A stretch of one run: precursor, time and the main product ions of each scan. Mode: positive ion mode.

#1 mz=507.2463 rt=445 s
124.938:141 170.979:454 188.988:39 227.008:143 461.204:185 479.209:54 507.245:999

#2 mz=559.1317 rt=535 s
357.068:47 559.131:999

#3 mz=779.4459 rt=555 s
184.073:540 317.171:47 335.180:44 351.216:43 373.194:91 485.264:42 653.438:999 654.442:396 655.445:93 672.452:59 775.555:138 776.562:126 777.557:43 779.447:754

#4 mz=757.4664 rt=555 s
137.060:288 184.071:65 231.174:87 249.186:191 277.180:999 278.183:244 295.194:53 337.273:146 351.218:92 613.447:730 614.449:444 615.451:116 631.454:72 632.470:51

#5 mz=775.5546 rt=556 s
184.075:212 317.168:59 335.186:64 613.444:78 637.347:46 653.439:999 654.440:320 655.442:47 671.451:73 775.544:98

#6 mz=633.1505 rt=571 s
631.464:36 633.150:999

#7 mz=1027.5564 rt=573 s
681.340:42 721.340:31 959.567:999 960.575:615 961.575:204 962.583:48

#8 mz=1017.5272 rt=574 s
681.353:41 959.569:999 960.571:662 961.572:154 962.577:44

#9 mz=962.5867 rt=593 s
681.345:74 682.351:33 683.361:76 684.357:23 736.537:156 737.535:68 799.528:32 962.589:999

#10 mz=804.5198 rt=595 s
184.076:53 736.534:999 737.537:486 738.545:122

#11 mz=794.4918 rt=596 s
736.535:999 737.475:59 737.540:539 738.540:142

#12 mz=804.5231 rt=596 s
736.532:999 737.534:587 738.534:151 758.510:66

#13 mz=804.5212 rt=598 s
184.071:43 736.533:999 737.535:443 738.537:113 758.524:46

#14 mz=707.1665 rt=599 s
704.633:40 707.169:999

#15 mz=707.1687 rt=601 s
704.628:24 707.168:999

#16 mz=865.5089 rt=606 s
519.293:76 559.283:35 797.517:999 798.520:577 799.523:118 800.528:38 819.503:53

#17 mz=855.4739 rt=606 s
519.291:99 797.518:999 798.522:573 799.522:119

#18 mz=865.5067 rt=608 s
519.292:106 520.297:50 797.519:999 798.521:547 799.533:128 800.522:42 819.500:32

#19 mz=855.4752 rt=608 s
519.292:135 520.303:43 720.535:31 797.516:999 797.609:30 798.521:662 799.530:116

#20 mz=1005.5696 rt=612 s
937.585:999 938.591:583 939.592:156 940.605:38

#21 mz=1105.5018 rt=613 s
937.585:999 938.587:403 939.590:163 940.588:80 964.597:45

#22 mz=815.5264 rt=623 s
216.923:55 377.264:140 681.505:57 745.474:56 815.527:999

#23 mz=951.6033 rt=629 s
681.343:101 781.184:99 951.602:999

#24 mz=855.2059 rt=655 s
216.924:20 218.919:26 223.063:21 299.063:24 301.059:22 355.065:26 356.066:20 359.027:29 373.096:22 430.085:20 853.582:19 855.206:999

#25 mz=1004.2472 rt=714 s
226.947:73 1004.245:999

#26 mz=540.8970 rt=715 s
200.955:44 281.296:44 282.278:999 283.282:203 284.286:58 299.306:178 300.308:57

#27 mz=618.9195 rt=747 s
368.955:328 436.944:288 475.995:536 477.982:344 540.003:999 558.015:370 615.583:731 616.583:639

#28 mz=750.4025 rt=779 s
216.925:57 226.954:47 709.377:999 710.386:568 711.379:516 712.383:271

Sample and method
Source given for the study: food metagenome
Instrument: maXis
Sample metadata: material: tomato; method: C18 reversed-phase UHPLC, maXis Impact, positive mode; extract: ethanol
Study: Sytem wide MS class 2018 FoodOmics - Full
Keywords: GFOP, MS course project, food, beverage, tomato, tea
